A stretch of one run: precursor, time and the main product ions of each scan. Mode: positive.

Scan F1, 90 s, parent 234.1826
# mass/charge;rel_int
84.9577;0.128
139.0084;0.143
147.1210;0.158
159.0382;0.173
189.1579;0.120
199.1658;0.195
201.9803;0.293
207.9342;0.316
234.1841;1.000

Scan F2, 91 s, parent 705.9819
# mass/charge;rel_int
84.0766;0.049
87.0949;0.067
246.9288;0.035
254.9224;0.060
320.7367;0.038
376.8489;0.039
435.9854;0.049
515.0486;0.043
536.6925;0.038
586.8753;0.041
598.8875;0.041
602.0319;0.112
614.7602;0.042
630.7203;0.050
644.0081;1.000
645.0322;0.069
685.9653;0.045
705.9819;0.294

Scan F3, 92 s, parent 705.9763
# mass/charge;rel_int
84.0796;0.046
84.9104;0.040
89.0705;0.042
256.8936;0.046
351.9801;0.042
384.1055;0.052
424.0224;0.048
499.9920;0.045
582.0138;0.042
599.8040;0.040
602.0196;0.066
622.0327;0.153
643.9335;0.076
644.0115;1.000
644.3685;0.054
645.0129;0.088
665.9511;0.040
705.9841;0.356

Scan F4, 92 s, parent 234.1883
# mass/charge;rel_int
81.0677;0.869
88.0465;0.895
89.0583;0.869
91.0492;0.895
105.0661;0.921
121.0993;1.000
134.1075;0.579
135.1164;0.631
144.0968;0.816
150.1260;0.790
156.9699;0.474
162.9936;0.842
182.0808;0.790
191.1800;0.895
207.0502;0.579
214.9189;0.447
218.1937;0.553

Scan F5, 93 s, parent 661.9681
# mass/charge;rel_int
183.0157;0.073
246.8570;0.109
249.9296;0.064
456.9047;0.073
458.9835;0.118
459.9763;0.057
468.9822;0.077
510.7879;0.067
542.9726;0.089
587.7121;0.096
596.3733;0.064
602.0148;0.102
615.3652;0.112
618.4725;0.064
622.9658;0.093
641.5066;0.112
659.9831;1.000
661.9726;0.131

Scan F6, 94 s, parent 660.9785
# mass/charge;rel_int
139.9561;0.650
206.9668;0.750
326.1445;0.750
384.0775;0.550
452.8018;0.625
459.3001;0.600
501.9725;0.575
503.8213;0.500
553.0087;0.900
568.9226;0.675
577.4367;0.675
592.8967;0.525
602.0260;1.000
644.9006;0.725
650.0132;0.575
650.5226;0.975
651.7333;0.550
660.9811;0.675

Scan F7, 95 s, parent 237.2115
# mass/charge;rel_int
81.0694;0.522
84.9558;0.587
110.0963;0.587
133.0981;0.435
137.0532;0.761
139.1303;0.696
150.1239;0.500
175.1345;0.609
179.0366;0.435
201.1704;0.652
207.0873;0.391
220.1750;0.478
225.9506;1.000
233.0611;0.652

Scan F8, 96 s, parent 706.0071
# mass/charge;rel_int
80.9473;0.059
84.9549;0.072
179.0056;0.057
245.9399;0.057
439.9343;0.059
518.0165;0.062
536.8187;0.057
569.3325;0.062
583.0080;0.069
588.9706;0.057
602.0249;0.306
623.0233;0.067
638.9059;0.064
644.0089;1.000
645.0161;0.190
649.7172;0.064
677.9758;0.121
689.9925;0.059

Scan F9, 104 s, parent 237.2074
# mass/charge;rel_int
93.0712;0.193
95.0930;0.142
124.1340;0.199
126.0902;0.239
133.0989;0.512
135.1160;0.131
170.9798;0.131
174.0223;0.102
176.1224;0.193
188.9228;0.176
190.1215;0.153
192.0821;0.114
213.9565;0.205
218.0585;0.091
218.1901;0.091
233.0369;0.119
234.2545;0.108
237.2056;1.000

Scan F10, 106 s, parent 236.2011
# mass/charge;rel_int
79.0212;0.059
121.1008;0.032
133.1031;0.048
146.9542;0.050
149.1368;0.038
150.1281;0.111
159.0791;0.061
163.0447;0.038
176.1385;0.059
177.0522;0.055
184.0206;0.065
207.0578;0.040
234.1895;0.067
236.2020;1.000

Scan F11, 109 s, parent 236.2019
# mass/charge;rel_int
107.0848;0.067
133.1017;0.078
134.1171;0.099
135.0409;0.057
147.1145;0.095
150.1201;0.084
152.1337;0.059
166.1574;0.078
172.9509;0.051
193.0875;0.067
193.1525;0.042
194.9653;0.042
214.9236;0.040
215.0629;0.074
218.1975;0.074
236.2044;1.000

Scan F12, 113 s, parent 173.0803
# mass/charge;rel_int
86.0975;0.107
88.0156;0.083
90.9053;0.152
93.0712;0.083
116.0727;0.131
126.9940;0.086
128.0691;0.097
129.0537;0.080
132.0003;0.100
149.9405;0.083
150.0158;0.467
151.0085;0.100
154.1201;0.080
156.9789;0.083
164.0071;0.090
168.0225;0.093
170.9719;0.100
173.0792;1.000

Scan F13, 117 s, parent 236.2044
# mass/charge;rel_int
121.0662;0.099
122.0681;0.047
131.9711;0.048
133.1011;0.192
138.1344;0.047
147.0172;0.026
150.1362;0.060
165.0548;0.036
166.9594;0.037
175.0937;0.033
183.9128;0.025
193.0488;0.051
217.1562;0.047
222.0517;0.034
236.2011;1.000

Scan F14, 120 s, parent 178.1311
# mass/charge;rel_int
91.0490;0.129
119.0497;1.000
122.0368;0.167
155.9748;0.115
157.0400;0.206
163.9976;0.115
174.9820;0.115
176.0955;0.100

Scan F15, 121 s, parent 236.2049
# mass/charge;rel_int
79.0534;0.040
83.0850;0.045
107.0805;0.035
122.0975;0.042
123.1157;0.040
133.1007;0.112
147.1127;0.101
150.1277;0.035
177.1533;0.040
201.1689;0.065
204.0919;0.033
218.1918;0.037
219.1795;0.057
231.9298;0.040
236.2010;1.000

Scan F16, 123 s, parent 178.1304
# mass/charge;rel_int
101.0041;0.372
109.1010;0.372
119.0485;1.000
163.0323;0.410
165.0497;0.423
166.0842;0.500

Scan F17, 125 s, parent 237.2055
# mass/charge;rel_int
84.9598;0.420
89.0585;0.406
105.0693;0.811
132.0024;0.478
133.0996;0.507
147.1175;1.000
150.0212;0.391
150.1271;0.290
203.8825;0.391
212.9709;0.261
226.0402;0.333

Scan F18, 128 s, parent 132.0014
# mass/charge;rel_int
86.0958;1.000
100.9396;0.065
113.0985;0.076
113.9605;0.104
122.0176;0.243

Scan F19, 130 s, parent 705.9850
# mass/charge;rel_int
86.0970;0.093
187.9635;0.093
301.1802;0.106
350.0992;0.100
388.8289;0.100
411.8443;0.090
462.6971;0.103
512.8060;0.087
519.0501;0.134
522.9979;0.090
537.3066;0.093
582.0098;0.093
602.0367;0.249
644.0117;1.000
644.9498;0.103
661.9253;0.087
698.2453;0.097
703.1992;0.109

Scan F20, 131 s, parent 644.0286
# mass/charge;rel_int
85.0310;0.224
186.9482;0.152
205.9831;0.188
207.0598;0.206
271.9327;0.188
333.1662;0.303
339.1792;0.212
386.9346;0.164
432.0214;0.212
494.8822;0.176
539.8324;0.170
558.2076;0.152
560.7128;0.170
585.4890;0.242
602.0213;0.376
640.9038;0.170
641.0100;1.000
641.4888;0.297

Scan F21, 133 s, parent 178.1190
# mass/charge;rel_int
91.0326;0.077
96.0782;0.056
118.0852;0.062
119.0410;0.083
147.0813;0.050
148.0567;0.089
159.1211;0.104
161.0569;0.074
162.9990;0.104
168.1039;0.104
178.1219;1.000

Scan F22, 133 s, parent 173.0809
# mass/charge;rel_int
85.0645;0.098
86.0952;0.068
118.9169;0.071
119.0800;0.107
125.9837;0.071
150.0129;0.306
168.0223;0.086
173.0783;1.000

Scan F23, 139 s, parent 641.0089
# mass/charge;rel_int
222.9606;0.659
252.9756;0.683
274.9381;0.976
286.1381;0.610
315.0744;0.829
329.0940;0.610
338.2040;0.805
355.0630;0.610
385.1067;0.829
399.8685;0.732
414.9665;0.659
433.8821;0.659
572.9745;0.659
595.4306;0.708
602.0162;0.756
604.0269;0.708
637.9828;0.756
641.0100;1.000

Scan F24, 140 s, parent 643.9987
# mass/charge;rel_int
175.0354;0.198
247.9996;0.154
306.7668;0.148
313.0116;0.187
330.9997;0.148
388.7821;0.214
456.9942;0.121
466.8661;0.143
488.9596;0.126
573.4408;0.143
579.9932;0.132
602.0178;0.192
612.8069;0.137
614.9479;0.159
623.0258;0.137
640.4684;0.143
640.9937;1.000
642.0068;0.126

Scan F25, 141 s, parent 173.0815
# mass/charge;rel_int
84.9581;0.056
126.9954;0.079
131.9280;0.060
132.0024;0.086
141.0717;0.063
143.9972;0.065
149.9368;0.056
149.9605;0.091
150.0165;0.270
169.0074;0.053
173.0810;1.000

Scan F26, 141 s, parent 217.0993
# mass/charge;rel_int
84.9638;1.000
141.0033;0.667
152.9726;0.461
155.0688;0.436
167.0006;0.461
204.0951;0.590

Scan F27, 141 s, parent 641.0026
# mass/charge;rel_int
152.0508;0.384
222.1251;0.384
227.9322;0.343
242.9762;0.397
270.9365;0.343
275.9177;0.356
360.7537;0.438
394.1266;0.466
397.9520;0.438
415.9814;0.384
483.1127;0.438
520.0276;0.411
557.8463;0.343
559.9669;0.397
561.9941;0.397
602.0225;0.479
622.0241;0.329
641.0065;1.000

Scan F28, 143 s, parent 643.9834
# mass/charge;rel_int
186.9641;0.247
222.0029;0.337
330.0327;0.270
333.9449;0.236
361.8869;0.382
361.9149;0.315
371.8809;0.270
379.9044;0.348
517.9885;0.315
524.0334;0.348
538.0192;0.258
558.8602;0.371
572.7258;0.303
602.0217;1.000
615.9901;0.360
616.1947;0.371
641.0050;0.483
641.5033;0.393

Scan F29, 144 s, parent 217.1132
# mass/charge;rel_int
84.9574;0.588
132.0011;0.647
136.1142;0.647
183.0625;0.529
190.1239;0.765
193.0042;1.000
193.9893;0.353
205.0348;0.725
213.1084;0.549

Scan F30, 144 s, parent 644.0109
# mass/charge;rel_int
99.9848;0.039
230.1122;0.044
318.9604;0.062
351.8398;0.037
406.9271;0.044
410.9408;0.044
438.9740;0.041
439.2279;0.037
453.0002;0.046
459.8643;0.051
475.8862;0.037
532.1730;0.050
563.4513;0.041
583.0145;0.041
637.9541;0.048
640.9943;0.078
642.0170;0.041
644.0083;1.000

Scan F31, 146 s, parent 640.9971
# mass/charge;rel_int
125.9923;0.265
189.1130;0.225
278.8206;0.225
351.0078;0.216
395.9776;0.206
399.9077;0.294
409.2800;0.216
413.2748;0.284
422.7629;0.206
425.8631;0.255
433.1964;0.284
471.9445;0.265
472.7664;0.284
502.0612;0.216
583.0215;0.235
599.9553;0.245
602.0190;1.000
603.0460;0.245

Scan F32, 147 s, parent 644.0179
# mass/charge;rel_int
229.0730;0.047
243.9391;0.045
255.9816;0.037
290.8323;0.039
318.0360;0.056
505.0375;0.034
507.7205;0.062
508.9798;0.058
538.0011;0.035
542.9574;0.039
561.9901;0.047
584.9429;0.035
602.0303;0.088
622.0401;0.039
628.9791;0.060
633.2372;0.050
641.0042;0.149
644.0107;1.000

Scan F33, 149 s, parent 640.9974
# mass/charge;rel_int
247.9833;0.221
266.9430;0.221
282.8280;0.212
284.8707;0.248
318.8617;0.283
356.8386;0.230
359.2488;0.265
450.8112;0.230
478.7362;0.212
511.7266;0.248
539.9927;0.221
556.7673;0.221
580.6987;0.257
595.9234;0.230
597.1619;0.212
602.0159;0.265
602.0481;0.363
640.9922;1.000

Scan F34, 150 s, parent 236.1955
# mass/charge;rel_int
81.0718;0.857
105.0669;0.738
115.0353;0.738
121.1012;0.667
134.1054;0.714
150.1277;0.929
166.1623;0.405
169.9323;0.571
176.1470;0.596
182.1039;0.524
184.9678;0.524
191.1775;0.643
192.1700;1.000
193.9920;0.571
202.8761;0.619
219.1030;0.524
224.1536;0.667
230.9585;0.738

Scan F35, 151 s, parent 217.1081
# mass/charge;rel_int
83.0847;0.096
158.1176;0.096
161.1288;0.074
168.0268;0.086
176.1057;0.046
181.1342;0.109
197.9737;0.053
203.0145;0.043
215.0956;0.114
217.1053;1.000

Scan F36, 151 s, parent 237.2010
# mass/charge;rel_int
83.0841;0.221
93.0680;0.172
106.0620;0.166
117.0713;0.152
121.0973;0.207
133.1023;0.607
133.9060;0.193
137.9664;0.303
138.1163;0.131
139.8947;0.145
144.0926;0.255
147.0820;0.248
147.1141;0.283
201.1651;0.186
218.1909;0.124
219.1714;0.145
237.2028;1.000

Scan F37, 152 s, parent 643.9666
# mass/charge;rel_int
206.9675;0.293
211.0493;0.333
231.9002;0.293
263.9892;0.347
271.0809;0.360
276.9341;0.320
289.1333;0.373
290.9802;0.320
346.0166;0.320
365.1353;0.307
486.1716;0.360
515.3403;0.480
521.9880;0.427
548.4077;0.520
602.0206;1.000
622.0167;0.480
641.0032;0.986
641.4949;0.413

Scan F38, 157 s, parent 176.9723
# mass/charge;rel_int
115.9834;0.575
118.0886;0.675
119.0507;0.450
125.0014;1.000
129.0710;0.700
153.0036;0.675
159.0652;0.675
162.0082;0.675
168.0251;0.575

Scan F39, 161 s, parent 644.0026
# mass/charge;rel_int
183.0257;0.085
230.9686;0.043
252.9364;0.049
263.1165;0.043
279.0177;0.042
286.9709;0.049
330.9759;0.049
428.7238;0.071
519.0190;0.042
543.0054;0.047
562.0219;0.071
573.9334;0.051
583.1423;0.063
602.0196;0.190
641.0071;0.076
641.4944;0.053
641.5352;0.069
644.0093;1.000

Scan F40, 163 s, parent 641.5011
# mass/charge;rel_int
247.9285;0.652
251.0678;0.457
257.1086;0.543
336.0214;0.783
338.0750;0.457
348.9487;0.457
384.8050;0.652
430.9908;0.478
450.8685;0.565
462.8747;0.609
483.2842;0.630
496.2418;0.935
514.8353;0.565
543.0007;0.609
589.2010;0.522
602.0227;0.761
603.0357;1.000
633.7573;0.717

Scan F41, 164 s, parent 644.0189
# mass/charge;rel_int
136.0769;0.322
166.0173;0.254
323.0707;0.229
377.0425;0.212
380.8513;0.246
473.7464;0.246
487.0662;0.229
513.0081;0.356
517.8642;0.246
549.6532;0.280
557.7516;0.280
562.0128;0.280
582.7542;0.229
582.8539;0.254
584.3021;0.212
602.0164;0.373
618.3113;0.263
641.0034;1.000

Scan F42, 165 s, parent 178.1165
# mass/charge;rel_int
91.0566;0.370
115.0562;0.274
117.0687;0.233
119.0465;1.000
131.0823;0.288
142.9946;0.301
147.0772;0.233
152.9765;0.301
174.9815;0.370

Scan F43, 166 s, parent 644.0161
# mass/charge;rel_int
152.0568;0.385
185.9517;0.415
197.9429;0.539
204.9238;0.400
247.9258;0.369
310.2409;0.415
398.1755;0.492
417.9801;0.415
495.9570;0.492
552.5983;0.523
582.0310;0.785
602.0260;1.000
626.0107;0.400
640.9083;0.523
640.9927;0.846
641.2226;0.492
641.2614;0.492
642.2948;0.615

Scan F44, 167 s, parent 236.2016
# mass/charge;rel_int
89.0584;0.043
107.0854;0.043
117.0689;0.044
133.1037;0.029
155.9748;0.035
164.1428;0.038
169.0348;0.043
171.0776;0.055
188.9658;0.040
191.1831;0.035
201.1642;0.063
205.1559;0.044
207.0399;0.041
211.9924;0.031
219.1766;0.038
225.0256;0.047
231.7990;0.038
236.2025;1.000

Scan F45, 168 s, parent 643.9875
# mass/charge;rel_int
206.9724;0.246
252.9438;0.213
269.0663;0.238
297.0568;0.270
335.1840;0.287
375.1023;0.246
431.5283;0.221
432.9309;0.213
448.8676;0.229
453.7971;0.229
461.9762;0.254
521.0266;0.246
541.0229;0.221
545.8839;0.254
602.0284;1.000
603.0167;0.328
603.8096;0.279
612.8446;0.229

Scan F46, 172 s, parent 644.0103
# mass/charge;rel_int
211.1347;0.067
243.9412;0.067
277.0968;0.067
306.8571;0.065
308.9620;0.061
320.9547;0.069
344.8662;0.057
406.9985;0.063
529.9740;0.078
539.9999;0.103
582.0114;0.118
583.0097;0.053
602.0189;0.063
637.9822;0.053
640.9995;0.126
641.5081;0.053
642.0234;0.116
644.0160;1.000

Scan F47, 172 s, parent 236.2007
# mass/charge;rel_int
83.0848;0.068
106.9697;0.054
108.0812;0.050
116.9320;0.052
125.0972;0.048
133.0625;0.072
133.1016;0.048
135.1062;0.046
137.1207;0.040
150.1273;0.038
155.9797;0.054
182.8055;0.036
220.1756;0.042
224.9390;0.068
230.9521;0.060
231.0214;0.042
236.2022;1.000

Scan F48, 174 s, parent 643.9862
# mass/charge;rel_int
100.9465;0.462
149.0309;0.477
153.0616;0.646
227.0586;0.400
245.9382;0.446
338.9458;0.508
346.0213;0.415
409.4170;0.508
429.6980;0.462
474.9676;0.431
500.1641;0.631
502.8267;0.446
562.0022;0.492
601.8248;0.446
602.0399;0.508
638.9456;0.523
640.9902;1.000
641.4835;0.446

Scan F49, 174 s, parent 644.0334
# mass/charge;rel_int
289.9562;0.886
305.9585;0.750
333.1463;0.636
337.6948;1.000
393.1453;0.704
400.8272;0.659
446.8632;0.682
448.3495;0.659
457.9943;0.750
471.4268;0.636
474.9216;0.659
475.9611;0.704
555.1710;0.931
563.0574;0.818
591.6664;0.636
602.6136;0.659
641.0135;0.795
642.2836;0.613

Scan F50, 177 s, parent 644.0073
# mass/charge;rel_int
176.8971;0.070
265.9386;0.060
266.9692;0.057
308.9717;0.063
339.0361;0.081
348.8633;0.086
400.9827;0.078
405.1593;0.060
506.6901;0.115
518.0624;0.076
521.0546;0.065
584.8830;0.076
587.0558;0.084
602.0250;0.068
634.5204;0.063
641.4989;0.165
642.0113;0.091
644.0109;1.000

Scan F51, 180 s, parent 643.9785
# mass/charge;rel_int
149.1040;1.000
229.0755;0.600
242.0668;0.675
259.1167;1.000
286.8859;0.575
349.1330;0.750
362.8947;0.675
374.8474;0.675
387.9511;0.650
465.0586;0.700
515.2526;0.850
553.9550;0.875
561.1147;0.650
582.0304;0.600
597.7607;0.625
598.0321;0.900
617.9788;0.700
640.9979;0.850

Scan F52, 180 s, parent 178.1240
# mass/charge;rel_int
87.0429;0.071
101.0060;0.074
114.0330;0.086
117.0663;0.048
119.0504;0.131
120.0519;0.079
127.0162;0.081
131.0012;0.057
142.9991;0.088
146.9621;0.060
153.9357;0.064
178.1217;1.000

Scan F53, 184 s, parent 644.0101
# mass/charge;rel_int
83.0216;0.050
154.9866;0.050
353.0195;0.054
370.1938;0.052
392.3646;0.052
426.9662;0.062
436.6758;0.050
539.9293;0.062
546.0264;0.062
553.0656;0.060
562.0163;0.052
565.0388;0.050
611.0251;0.050
619.1219;0.052
640.5288;0.054
641.0092;0.112
641.5097;0.062
644.0116;1.000

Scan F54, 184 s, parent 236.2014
# mass/charge;rel_int
87.0418;0.064
133.1015;0.078
138.1265;0.060
148.1209;0.115
150.1228;0.049
155.9824;0.076
164.1376;0.064
165.0552;0.062
166.1571;0.064
181.0400;0.064
201.1593;0.060
203.0660;0.049
207.0227;0.056
209.0468;0.056
217.1112;0.041
219.1396;0.043
220.0533;0.101
236.2018;1.000

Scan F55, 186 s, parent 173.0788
# mass/charge;rel_int
86.9753;0.049
99.0439;0.080
114.0555;0.112
125.9853;0.086
131.9759;0.083
133.0972;0.066
149.0241;0.089
150.0121;0.434
168.0180;0.092
173.0804;1.000

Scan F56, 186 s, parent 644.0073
# mass/charge;rel_int
178.9596;0.066
272.8468;0.066
307.8531;0.062
351.9615;0.071
381.0509;0.090
458.9886;0.116
460.0601;0.069
478.9435;0.076
484.9890;0.062
538.9885;0.066
540.9760;0.062
551.2797;0.069
579.5671;0.076
602.0220;0.149
640.9887;0.076
641.5350;0.071
642.2206;0.085
644.0090;1.000

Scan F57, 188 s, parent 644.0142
# mass/charge;rel_int
115.0358;0.117
275.1127;0.056
341.2366;0.052
368.9579;0.063
389.0989;0.056
457.8754;0.054
471.9702;0.065
519.7520;0.058
521.4454;0.058
524.8294;0.061
563.1016;0.058
596.7620;0.056
602.0305;0.092
603.5491;0.061
640.9951;0.332
642.3024;0.067
642.4857;0.076
644.0078;1.000

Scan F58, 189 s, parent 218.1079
# mass/charge;rel_int
80.9471;0.828
84.9588;0.690
113.0593;0.794
117.0733;0.690
137.1315;0.552
144.0892;0.725
176.9321;0.725
177.0260;1.000
189.0901;1.000
205.1570;0.896

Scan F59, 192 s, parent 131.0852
# mass/charge;rel_int
86.0955;0.563
90.9773;0.045
91.0528;0.068
113.9639;0.051
131.0853;1.000

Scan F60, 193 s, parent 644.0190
# mass/charge;rel_int
237.0795;0.051
252.2127;0.053
252.9265;0.056
267.0551;0.053
333.9507;0.051
350.9484;0.078
387.0940;0.053
391.9740;0.082
403.8868;0.076
451.1913;0.115
465.0067;0.056
468.1648;0.053
549.3912;0.051
586.3135;0.089
602.0341;0.060
637.9724;0.093
641.0007;0.195
644.0137;1.000

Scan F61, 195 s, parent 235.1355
# mass/charge;rel_int
108.9916;0.527
119.0849;0.509
135.1200;0.527
138.1228;0.527
141.0778;0.491
150.1263;0.418
161.1340;0.346
171.0829;0.600
175.0738;0.364
179.0669;0.400
189.1603;0.527
207.0324;0.436
217.1113;1.000
218.1939;0.473
231.0972;0.582

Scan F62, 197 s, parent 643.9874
# mass/charge;rel_int
333.9290;0.425
345.2481;0.345
378.1901;0.310
426.8495;0.299
455.9868;0.310
466.5280;0.310
477.9821;0.310
480.6613;0.287
496.9519;0.276
560.8396;0.322
585.6851;0.287
602.0073;0.643
617.7630;0.391
620.8657;0.287
625.0803;0.333
628.7816;0.379
641.0160;1.000
641.5018;0.540

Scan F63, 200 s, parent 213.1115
# mass/charge;rel_int
93.0701;0.098
115.9993;0.095
117.0674;0.059
117.9524;0.047
132.0448;0.127
143.9950;0.118
152.9703;0.050
160.9921;0.077
167.9521;0.068
171.0857;0.133
186.0920;0.080
188.9444;0.053
195.1247;0.160
213.1103;1.000

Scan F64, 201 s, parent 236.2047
# mass/charge;rel_int
80.9463;0.054
105.0682;0.056
107.0848;0.065
119.0878;0.065
121.0271;0.059
133.1030;0.068
135.1151;0.050
145.0270;0.083
166.1590;0.099
172.9396;0.052
207.1299;0.113
212.0017;0.056
212.9260;0.054
214.8813;0.061
219.1127;0.065
219.1781;0.065
224.9449;0.065
236.2033;1.000

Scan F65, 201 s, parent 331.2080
# mass/charge;rel_int
114.9472;0.048
130.8863;0.048
149.0600;0.110
173.1189;0.079
183.1736;0.062
189.0767;0.055
214.8409;0.058
227.2002;0.074
249.1139;0.062
250.9782;0.091
270.0811;0.053
276.1105;0.043
277.0937;0.070
280.9368;0.055
302.9430;0.067
328.0459;0.046
329.2269;0.072
331.2083;1.000

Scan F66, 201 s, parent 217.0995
# mass/charge;rel_int
107.0709;0.566
147.9903;0.358
156.0746;0.453
193.0055;0.642
193.0313;1.000
196.9737;0.660
199.1808;0.491
207.0920;0.906
212.9557;0.547

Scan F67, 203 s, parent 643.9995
# mass/charge;rel_int
260.8798;0.076
307.0601;0.076
343.8541;0.070
353.1620;0.086
392.8660;0.083
437.0963;0.076
452.9718;0.073
508.9619;0.080
535.7413;0.086
540.9957;0.083
552.9120;0.090
576.8774;0.096
582.0029;0.106
611.8390;0.073
621.0407;0.100
623.5697;0.083
641.0148;0.136
644.0055;1.000

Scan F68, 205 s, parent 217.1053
# mass/charge;rel_int
90.9465;0.038
116.9936;0.050
119.0836;0.052
123.1184;0.066
141.0267;0.052
143.0033;0.060
151.9389;0.054
153.0272;0.081
161.1320;0.058
172.9516;0.038
176.9426;0.048
190.9641;0.044
194.9345;0.048
198.0490;0.056
217.1042;1.000

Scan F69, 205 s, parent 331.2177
# mass/charge;rel_int
181.8761;0.367
189.0427;0.291
192.9131;0.215
198.8838;0.291
229.0844;0.266
268.9946;0.304
277.9630;0.278
280.9800;0.215
287.0140;0.266
297.2127;0.354
313.0695;0.481
319.7193;0.380
329.1947;1.000

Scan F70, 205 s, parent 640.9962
# mass/charge;rel_int
95.0499;0.380
196.9315;0.338
275.0612;0.338
343.0913;0.394
344.1174;0.408
352.8113;0.366
399.1154;0.380
412.0291;0.380
420.3900;0.380
446.8598;0.408
464.0904;0.423
473.2764;0.338
528.1151;0.507
534.4854;0.380
582.0398;0.479
583.0720;0.437
602.0294;1.000
640.9997;0.761

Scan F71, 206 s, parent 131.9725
# mass/charge;rel_int
86.0962;1.000
87.0456;0.121
105.0664;0.080
110.9541;0.099
113.0755;0.080

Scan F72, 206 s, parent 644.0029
# mass/charge;rel_int
214.0244;0.069
219.9597;0.069
310.9445;0.075
321.1896;0.062
404.4374;0.086
431.8583;0.067
461.3384;0.105
506.9077;0.065
517.3831;0.073
526.9019;0.054
536.9546;0.073
538.1207;0.054
559.0950;0.073
562.6414;0.056
576.8693;0.084
602.0130;0.112
640.9982;0.135
644.0023;1.000

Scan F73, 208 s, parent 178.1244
# mass/charge;rel_int
91.0575;0.092
119.0480;0.252
120.0492;0.044
133.9244;0.050
139.9847;0.071
142.9660;0.088
159.0834;0.065
160.9898;0.055
168.0695;0.069
178.1226;1.000

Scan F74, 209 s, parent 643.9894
# mass/charge;rel_int
241.1127;0.714
250.9392;0.595
384.2442;0.738
433.9876;0.691
465.0516;0.738
483.4151;0.809
485.0247;0.738
519.9535;0.643
520.0180;0.571
524.5029;0.833
533.8476;0.691
538.9984;0.714
542.0038;1.000
588.0500;0.571
640.7692;0.738
641.0082;0.643
641.0543;0.786
641.6846;0.691

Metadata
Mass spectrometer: maXis
Study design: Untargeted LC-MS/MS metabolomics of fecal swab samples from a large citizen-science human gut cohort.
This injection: run type: blank
Dataset: AmericanGut3K dataset
Repository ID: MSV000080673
